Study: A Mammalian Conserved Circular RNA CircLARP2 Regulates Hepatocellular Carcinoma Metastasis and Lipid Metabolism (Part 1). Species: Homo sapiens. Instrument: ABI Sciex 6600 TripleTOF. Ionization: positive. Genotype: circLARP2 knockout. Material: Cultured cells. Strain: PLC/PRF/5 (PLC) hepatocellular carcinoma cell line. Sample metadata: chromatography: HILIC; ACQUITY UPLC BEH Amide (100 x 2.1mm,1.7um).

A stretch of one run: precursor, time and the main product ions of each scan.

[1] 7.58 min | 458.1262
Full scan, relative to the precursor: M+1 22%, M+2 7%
<productMz>247.094 230.058 219.109 219.090 218.064 216.026 212.040 195.022 195.008 194.020 192.044 180.094 176.055 174.066 164.058 164.045 136.058 136.036 123.980 114.064 112.032 90.055</productMz>
<int>100 9 6 6 3 3 77 3 6 3 3 20 6 3 3 3 23 3 3 9 3 6</int>

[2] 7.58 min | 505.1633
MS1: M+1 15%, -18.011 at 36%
<productMz>276.132 212.046 136.050 132.075 90.060 90.051</productMz>
<int>3 6 6 100 8 3</int>

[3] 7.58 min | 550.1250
<productMz>475.132 475.120 475.092 475.064 421.100 421.074 346.065 271.017 245.048 243.042 235.030 235.006 231.044 227.052 211.067 211.053 211.020 193.050 177.036 136.041 132.068 130.049</productMz>
<int>15 15 30 15 44 49 15 22 15 30 7 7 71 7 7 7 15 7 100 22 7 7</int>

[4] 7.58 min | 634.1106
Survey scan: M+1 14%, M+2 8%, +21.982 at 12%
<productMz>423.081 405.065 292.006 212.042 132.078 114.064</productMz>
<int>20 2 2 100 4 4</int>

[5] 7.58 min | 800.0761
<productMz>638.024 620.023 619.991 589.067 589.013 588.982 558.085 506.977 427.001 425.663 423.087 396.110 396.076 378.060 313.983 234.033 234.016 216.004 212.044 154.053 132.085 132.070</productMz>
<int>75 3 10 16 6 3 6 3 100 10 3 6 16 3 3 3 6 13 13 6 3 6</int>

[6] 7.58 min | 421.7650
<productMz>227.071 209.059 178.955 177.000 113.037 97.031 69.037</productMz>
<int>3 1 1 2 2 100 1</int>

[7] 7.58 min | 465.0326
<productMz>398.235 351.995 333.959 315.958 262.145 114.064 97.031</productMz>
<int>18 18 37 18 18 100 37</int>

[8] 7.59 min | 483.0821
<productMz>385.998 368.007 351.982 351.961 333.962 330.060 315.945 312.066 312.041 306.065 306.048 288.046 288.029 272.012 254.002 212.042 194.036 178.062 136.061 132.080 114.061 112.056</productMz>
<int>12 12 18 12 18 18 12 12 12 12 24 30 18 100 92 59 18 12 98 47 74 24</int>

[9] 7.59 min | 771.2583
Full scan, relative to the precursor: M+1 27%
<productMz>771.251 768.872 349.059 212.046 204.091</productMz>
<int>100 4 4 4 4</int>

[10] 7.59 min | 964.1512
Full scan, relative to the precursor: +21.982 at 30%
<productMz>964.155 946.158 853.113 829.142 829.114 829.090 829.033 811.110 771.270 771.247 677.114 635.174 635.110 617.108 617.080 617.034 560.078 524.043 306.051</productMz>
<int>100 9 5 5 14 18 5 5 9 9 5 5 79 9 9 5 5 5 9</int>

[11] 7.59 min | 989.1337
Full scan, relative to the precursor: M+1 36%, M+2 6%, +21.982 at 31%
<productMz>827.144 827.112 827.068 778.127 747.130 616.089 616.047 615.991 585.162 585.101 423.107 423.075 405.084 405.056 374.098 374.073 343.130 343.120 343.099 212.044 132.081 132.075</productMz>
<int>5 8 13 5 5 14 24 3 8 11 38 100 5 8 11 3 3 11 5 39 3 5</int>

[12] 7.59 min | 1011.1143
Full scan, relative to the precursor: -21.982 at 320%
<productMz>1011.113 993.102 849.096 849.079 800.145 800.122 800.086 782.083 720.104 718.035 638.017 637.989 619.988 589.071 589.033 589.006 558.085 558.038 445.048 423.084 212.038 132.083</productMz>
<int>14 14 14 81 28 42 100 14 14 28 70 70 14 14 28 14 14 14 14 14 14 14</int>

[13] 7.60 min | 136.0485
<productMz>119.035 91.047 77.039</productMz>
<int>100 50 50</int>

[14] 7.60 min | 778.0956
<productMz>616.085 616.057 616.022 598.071 485.959 426.986 374.095 291.994 212.210 212.044 194.032 132.065 123.976 114.067</productMz>
<int>2 7 10 1 1 1 3 2 1 100 2 1 2 3</int>

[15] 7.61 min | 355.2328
<productMz>250.069 177.017 136.063 97.023 84.088 84.081</productMz>
<int>20 20 40 20 40 100</int>

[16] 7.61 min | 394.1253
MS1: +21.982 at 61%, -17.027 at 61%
<productMz>376.136 265.095 265.072 244.121 160.042 136.038 89.056 84.046 70.064 56.045</productMz>
<int>50 100 100 50 50 50 50 50 50 50</int>

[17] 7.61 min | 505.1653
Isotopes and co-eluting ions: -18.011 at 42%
<productMz>293.998 216.012 212.044 194.040 136.046 132.078 114.058 90.059 90.052</productMz>
<int>3 3 54 8 5 100 8 8 14</int>

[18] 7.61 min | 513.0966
<productMz>398.196 212.099 212.044 204.081 195.004 194.030 168.069 132.072 114.064 90.055</productMz>
<int>3 3 100 7 7 7 3 3 14 7</int>

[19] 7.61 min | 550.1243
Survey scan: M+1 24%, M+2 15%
<productMz>550.119 475.104 475.083 421.077 318.065 306.065 288.077 271.033 271.017 245.068 245.046 243.033 235.034 231.038 211.077 211.014 193.062 193.054 177.034 136.045 136.033 72.077</productMz>
<int>34 34 34 60 23 23 23 23 23 23 23 45 34 71 23 23 34 23 100 23 23 34</int>

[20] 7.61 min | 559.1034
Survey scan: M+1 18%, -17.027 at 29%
<productMz>348.075 180.087 136.059</productMz>
<int>100 5 45</int>

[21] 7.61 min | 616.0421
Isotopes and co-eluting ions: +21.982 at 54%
<productMz>212.042 194.026 114.064 90.058</productMz>
<int>100 3 5 1</int>

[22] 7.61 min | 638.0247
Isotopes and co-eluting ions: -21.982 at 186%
<productMz>506.964 427.038 426.998 329.021 329.011 314.965 313.980 296.971 296.957 296.935 249.059 249.035 234.029 227.061 216.016 212.036 200.933 136.056 136.046 132.075 114.063 70.064</productMz>
<int>4 3 100 4 4 4 4 4 4 2 2 2 9 4 26 4 4 2 5 4 2 2</int>

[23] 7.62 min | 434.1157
<productMz>223.087 212.042 147.104 136.043 114.060 112.056</productMz>
<int>100 33 11 11 11 81</int>

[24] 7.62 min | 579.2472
<productMz>579.252 543.223 525.194 475.208 475.180 433.211 433.187 415.166 407.214 278.135 230.114 213.081 180.090</productMz>
<int>20 10 10 10 10 40 100 10 10 10 20 10 10</int>

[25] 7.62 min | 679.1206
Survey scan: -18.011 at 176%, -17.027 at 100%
<productMz>662.085 540.070 540.034 539.074 500.033 428.046 428.020 405.030 405.016 405.002 404.991 348.067 314.174 307.025 274.964 235.066 232.072 222.910 136.064 136.054 123.050 97.030</productMz>
<int>40 40 80 60 40 80 60 20 80 20 60 100 20 20 20 40 20 20 40 20 20 40</int>

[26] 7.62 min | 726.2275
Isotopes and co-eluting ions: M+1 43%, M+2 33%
<productMz>726.229 515.224 515.192 212.042 180.087</productMz>
<int>4 7 15 4 100</int>

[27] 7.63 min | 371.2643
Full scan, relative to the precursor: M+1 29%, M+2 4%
<productMz>371.263 243.171 225.165 197.170 183.141 171.988 161.126 160.069 144.102 129.051 84.081</productMz>
<int>70 15 8 100 15 8 15 8 8 15 23</int>

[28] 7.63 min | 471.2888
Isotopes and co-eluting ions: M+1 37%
<productMz>471.295 372.222 372.208 342.066 325.206 247.072 231.037 226.159 214.118 191.099 162.018 72.080</productMz>
<int>100 16 32 16 16 16 16 16 16 16 16 83</int>

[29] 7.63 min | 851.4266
<productMz>851.431 848.747 847.429 833.339 828.442 827.487 827.459 811.609 772.414 772.375 647.304 629.326 622.032 617.285 548.242 385.158 212.054 212.030</productMz>
<int>100 25 25 25 25 25 50 25 50 50 25 25 25 25 25 25 25 25</int>

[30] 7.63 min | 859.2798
<productMz>859.284 856.638 856.597 841.647 827.160 815.313 815.272 810.125 568.228 568.195 568.145 566.374 535.072 523.258 212.054 212.046</productMz>
<int>100 2 2 2 2 2 2 2 2 34 6 2 2 2 2 6</int>

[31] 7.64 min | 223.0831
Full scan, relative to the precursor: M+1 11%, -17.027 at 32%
<productMz>134.049 124.048 112.055 95.026 88.018 84.046 70.069 70.061 56.053</productMz>
<int>6 6 100 11 17 6 6 6 6</int>

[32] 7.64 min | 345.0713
<productMz>230.064 213.105 202.068 196.067 195.090 176.059 173.088 136.064 132.086 132.076 129.101 127.084 123.053 119.031 114.057 112.038 100.074 100.050 96.048 84.052 84.041 58.063</productMz>
<int>40 40 40 60 40 40 40 100 20 80 20 20 20 20 20 20 20 40 20 20 20 20</int>

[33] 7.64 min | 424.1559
<productMz>245.070 228.063 228.042 213.046 212.044 196.031 196.008 195.045 195.031 195.017 194.035 164.029 133.076 132.071 126.058 115.072 114.066 98.035 97.027 91.054 90.055 44.049</productMz>
<int>7 5 5 100 69 4 4 4 9 9 5 4 5 4 4 11 25 4 5 5 9 4</int>

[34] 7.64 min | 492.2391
<productMz>475.232 475.198 474.213 372.235 372.213 372.189 360.164 289.163 289.146 272.144 272.119 255.098 213.070 211.108 204.089 196.069 175.113 157.069 126.047 113.064</productMz>
<int>67 33 33 33 33 67 33 67 33 100 67 33 33 33 33 33 33 33 33 33</int>

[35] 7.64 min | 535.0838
<productMz>517.260 437.147 324.036 306.151 306.028 234.022 228.089 226.064 216.010 212.052 162.992 136.058 136.044 112.050</productMz>
<int>12 25 80 12 25 25 37 100 62 37 25 12 25 25</int>

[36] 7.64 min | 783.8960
<productMz>783.894 781.449 677.292 473.225</productMz>
<int>100 9 9 9</int>

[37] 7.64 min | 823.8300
<productMz>814.795 767.313 750.239 750.212 744.305 728.271 693.260 693.238 693.190 686.300 671.268 637.257 636.239 636.200 615.251 614.227 596.202 543.219 472.189 472.162 415.138 344.101</productMz>
<int>33 33 33 33 33 67 33 33 33 33 33 33 33 33 33 67 33 100 33 67 33 33</int>

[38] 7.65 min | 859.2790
<productMz>859.272 815.300 815.264 568.225 568.184 568.158</productMz>
<int>100 3 3 5 47 17</int>

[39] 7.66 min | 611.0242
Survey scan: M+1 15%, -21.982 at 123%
<productMz>510.259 448.978 405.986 369.008 368.978 355.062 350.986 336.955 336.924 267.990 86.099 70.067</productMz>
<int>5 100 5 11 5 11 5 11 5 5 5 5</int>

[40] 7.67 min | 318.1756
<productMz>255.134 242.101 241.129 220.104 203.160 202.094 195.114 190.092 189.157 172.106 161.062 156.079 146.987 136.041 130.086 130.053 112.086 95.054 84.075 84.042 70.067 70.060</productMz>
<int>33 33 67 33 33 67 33 33 33 67 33 33 33 33 67 33 67 67 33 33 100 33</int>

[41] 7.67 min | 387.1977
<productMz>387.202 272.165 254.161 237.115 231.089 213.122 197.170 195.114 194.124 184.070 175.124 175.111 169.092 158.091 157.105 115.081 112.086 104.103 97.030 86.095 72.080 70.067</productMz>
<int>50 75 50 25 25 25 50 25 25 75 100 25 25 25 25 25 25 25 25 25 25 50</int>

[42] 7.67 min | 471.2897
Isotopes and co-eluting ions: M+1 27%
<productMz>471.292 386.028 330.041 325.204 306.050 306.036 288.031 244.896 240.102 227.107 226.142 212.040 173.085 169.134 137.056 136.059 129.102 116.074 112.055 97.026 72.079 70.067</productMz>
<int>41 15 8 8 8 8 15 15 8 8 8 8 15 8 8 30 8 15 38 8 100 8</int>

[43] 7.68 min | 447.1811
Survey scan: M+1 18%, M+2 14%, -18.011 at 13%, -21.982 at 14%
<productMz>447.182 430.209 430.186 315.156 290.172 290.129 273.105 229.128 222.908 218.009 212.044 175.122 158.078 136.043 129.099 112.047 70.060 60.054</productMz>
<int>100 67 33 33 67 100 67 33 33 33 100 100 33 33 33 33 33 33</int>

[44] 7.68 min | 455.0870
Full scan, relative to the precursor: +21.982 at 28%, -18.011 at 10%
<productMz>437.080 380.051 326.053 298.055 298.042 277.020 243.035 235.027 235.014 231.029 223.009 211.016 204.030 184.072 179.983 179.968 177.035 177.022 148.013 148.002 130.048 84.043</productMz>
<int>50 50 75 25 50 25 25 25 25 25 25 25 25 25 25 25 100 50 25 50 25 25</int>

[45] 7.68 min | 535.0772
<productMz>324.052 306.040 306.026 288.022 234.037 234.018 233.060 226.066 216.030 216.020 162.976 136.046 112.046 96.055</productMz>
<int>100 13 13 7 7 27 7 69 7 33 7 13 7 7</int>

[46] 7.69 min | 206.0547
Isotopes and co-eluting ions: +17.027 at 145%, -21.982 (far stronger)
<productMz>107.057 101.080 98.989 97.029 86.092 73.028</productMz>
<int>100 100 100 100 100 100</int>

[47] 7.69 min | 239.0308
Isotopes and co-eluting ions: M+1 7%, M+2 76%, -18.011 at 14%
<productMz>203.012 148.037 123.044 105.028 98.980 95.047 84.042 67.053 55.019 46.068</productMz>
<int>67 33 67 33 67 33 33 100 33 67</int>

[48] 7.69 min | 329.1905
<productMz>293.182 286.148 197.101 180.078 155.084 151.097 136.094 134.065 128.011 127.083 123.075 114.051 98.985 84.048 84.039 70.062</productMz>
<int>10 10 100 19 19 29 29 19 10 10 10 10 10 10 10 10</int>

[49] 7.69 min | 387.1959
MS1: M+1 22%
<productMz>272.189 272.179 272.166 255.137 254.171 254.157 253.190 253.170 231.104 231.083 213.126 213.091 195.112 195.100 185.106 184.069 175.115 157.107 129.109 112.088 70.068 70.059</productMz>
<int>60 60 100 20 40 60 20 20 40 20 20 20 40 20 20 20 100 40 20 20 40 20</int>

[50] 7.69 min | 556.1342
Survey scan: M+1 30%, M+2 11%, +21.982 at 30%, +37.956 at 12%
<productMz>556.135 481.121 427.129 427.105 355.079 352.059 352.048 324.045 277.039 277.023 249.051 249.031 235.017 231.042 231.034 217.096 211.010 199.069 177.038 169.087 142.046 70.060</productMz>
<int>63 76 25 100 25 38 38 25 72 51 25 13 25 38 51 13 25 25 25 13 13 13</int>

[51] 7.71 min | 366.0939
<productMz>219.042 219.029 216.082 202.020 174.021 173.037 153.062 134.020 126.052 116.015 114.054 84.042 70.064</productMz>
<int>33 33 33 33 100 33 33 100 67 33 33 33 33</int>

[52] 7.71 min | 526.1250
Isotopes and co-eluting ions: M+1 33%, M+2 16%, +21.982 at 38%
<productMz>526.129 451.101 397.075 376.076 327.199 322.064 322.044 314.967 247.019 241.094 235.021 231.050 231.038 231.029 219.042 219.027 211.024 177.034 169.056 130.046 112.037 86.101</productMz>
<int>29 58 58 29 29 43 43 29 58 29 43 100 72 29 72 29 43 72 29 29 29 29</int>

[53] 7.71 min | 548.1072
<productMz>548.104 452.009 428.224 428.192 419.055 377.061 362.029 338.083 337.043 337.025 324.047 275.015 274.999 230.163 152.057</productMz>
<int>100 10 20 10 41 10 10 10 10 10 10 10 10 10 10</int>

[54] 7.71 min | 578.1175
<productMz>561.073 560.128 560.088 554.257 503.067 485.064 449.101 449.074 449.044 392.034 362.037 305.021 70.060</productMz>
<int>20 20 20 20 20 20 60 100 20 20 20 20 20</int>

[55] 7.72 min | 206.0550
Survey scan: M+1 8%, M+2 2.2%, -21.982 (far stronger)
<productMz>140.057 98.975 98.062 86.099 86.090 84.078 83.058 82.997 73.028 68.048</productMz>
<int>50 50 50 100 50 50 50 50 50 50</int>

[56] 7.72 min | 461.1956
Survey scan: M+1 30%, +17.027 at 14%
<productMz>443.230 329.182 290.163 290.148 289.015 273.124 273.100 213.089 196.110 175.115 158.087 144.064 116.074</productMz>
<int>33 33 33 67 33 100 33 33 33 67 33 33 33</int>

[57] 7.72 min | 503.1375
<productMz>503.130 136.059</productMz>
<int>100 25</int>

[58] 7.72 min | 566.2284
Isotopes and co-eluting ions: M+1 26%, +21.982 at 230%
<productMz>566.224 530.163 446.229 428.169 363.163 363.139 345.148 345.129 328.109 244.117 244.079 226.088 216.103 204.089 168.060 126.060 126.046 84.046</productMz>
<int>25 25 25 25 50 75 25 50 25 25 100 25 50 75 25 25 25 25</int>

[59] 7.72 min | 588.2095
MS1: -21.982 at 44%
<productMz>586.369 571.221 571.187 570.180 526.210 497.200 490.256 487.205 487.171 472.242 469.171 469.150 469.132 468.171 459.148 457.150 157.106 104.050</productMz>
<int>33 67 33 33 67 33 33 33 100 33 100 67 33 67 33 33 33 33</int>

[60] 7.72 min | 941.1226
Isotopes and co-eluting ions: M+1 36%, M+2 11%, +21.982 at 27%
<productMz>941.125 938.195 923.178 923.131 923.072 830.085 830.057 806.139 806.083 788.095 788.068 771.274 771.243 612.081 612.053 555.141 555.117 306.065 152.026 136.056 112.059 112.053</productMz>
<int>100 4 3 4 3 7 7 3 10 3 3 4 4 17 10 4 3 3 1 1 1 4</int>
